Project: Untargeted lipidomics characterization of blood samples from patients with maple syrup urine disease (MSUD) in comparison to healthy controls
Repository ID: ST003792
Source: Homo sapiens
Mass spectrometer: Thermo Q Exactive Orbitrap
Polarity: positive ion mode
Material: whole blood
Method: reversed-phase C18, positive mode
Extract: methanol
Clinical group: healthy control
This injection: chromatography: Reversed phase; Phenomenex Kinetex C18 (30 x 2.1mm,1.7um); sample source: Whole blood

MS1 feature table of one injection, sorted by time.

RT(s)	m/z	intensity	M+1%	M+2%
135	601.5184	6.6e4	-	-
135	728.4851	5.9e4	-	-
137	464.3731	3.9e5	34	-
137	492.4045	3.8e5	38	-
137	819.5137	2.5e5	50	-
137	824.5413	2.4e5	60	-
137	251.1276	2.3e5	-	-
137	436.3418	2.3e5	-	-
137	450.3576	2.1e5	-	-
137	865.6399	1.6e5	52	-
137	454.2924	1.6e5	-	-
137	365.3201	1.4e5	-	-
137	261.1483	1.0e5	-	-
137	698.4753	1.0e5	-	-
137	740.4877	6.6e4	-	-
137	264.1448	5.0e4	-	-
137	227.2004	4.9e4	-	-
137	156.1383	4.5e4	-	-
138	783.5733	3.9e5	-	-
138	856.5416	3.2e5	-	-
138	301.2370	3.0e5	-	-
138	778.6185	2.5e5	-	-
138	430.3889	2.3e5	-	-
138	461.3972	2.1e5	-	-
138	763.6046	1.8e5	-	-
138	444.4043	1.8e5	44	-
138	472.4357	1.4e5	-	-
138	231.1589	1.3e5	-	-
138	129.0552	1.3e5	-	-
138	416.3727	1.1e5	-	-
138	704.4856	1.1e5	-	-
138	1433.7574	9.5e4	91	-
138	327.0079	8.7e4	-	-
138	283.2629	5.2e4	-	-
139	715.4889	2.2e5	-	-
139	772.6213	2.1e5	-	-
139	820.5483	1.9e5	54	-
139	478.1777	1.8e5	-	-
139	561.4876	1.3e5	36	-
139	147.0651	9.5e4	-	-
139	699.4974	8.9e4	62	-
139	189.1120	8.8e4	-	-
139	724.4912	6.1e4	-	-
139	171.1015	5.8e4	-	-
139	717.4924	5.0e4	-	-
140	508.4572	1.3e5	-	-
140	553.4829	1.1e5	-	-
140	718.5034	9.1e4	-	-
142	773.6117	2.4e5	-	-
142	866.5883	1.9e5	54	-
142	868.6041	1.6e5	54	-
142	856.6140	1.5e5	-	-
142	822.5246	1.4e5	55	-
142	762.5047	1.4e5	45	-
142	864.5719	1.3e5	-	-
142	900.6405	1.2e5	-	-
142	992.7394	1.1e5	-	-
142	902.6544	7.8e4	-	-
142	867.6563	6.4e4	-	-
142	781.5575	5.3e4	-	-
142	332.3310	4.9e4	-	-
142	175.0899	4.1e4	-	-
143	405.2996	3.6e5	30	-
143	771.6009	3.6e5	53	-
143	780.5168	3.3e5	46	-
143	827.5607	2.7e5	-	-
143	1387.7184	1.4e5	-	-
143	312.3257	1.3e5	-	-
143	132.1383	1.2e5	-	-
143	666.5292	1.0e5	-	-
143	154.1419	8.9e4	-	-
143	256.1840	7.6e4	-	-
143	239.1487	7.5e4	-	-
143	888.6309	6.8e4	-	-
143	213.1484	4.6e4	-	-
143	246.1370	4.2e4	-	-
144	797.6151	1.8e5	-	-
144	735.5651	1.3e5	-	-
144	676.4894	1.1e5	-	-
144	226.2164	5.9e4	-	-
144	212.2008	5.8e4	-	-
146	808.5473	1.5e5	55	-
147	691.5379	3.7e5	-	-
147	810.5627	2.8e5	48	-
147	823.6303	2.2e5	-	-
147	1389.7322	1.6e5	66	56
147	726.5064	1.2e5	-	-
147	702.5036	1.1e5	-	-
147	427.3780	8.3e4	-	-
147	309.2270	7.5e4	-	-
147	172.1331	3.7e4	-	-
148	835.5314	4.0e5	-	-
148	762.5986	3.7e5	-	-
148	457.2712	3.7e5	29	-
148	506.4205	3.1e5	34	-
148	642.5300	2.9e5	42	-
148	859.5312	2.7e5	61	-
148	764.5203	2.3e5	44	-
148	722.5098	1.5e5	-	-
148	870.6206	1.4e5	45	-
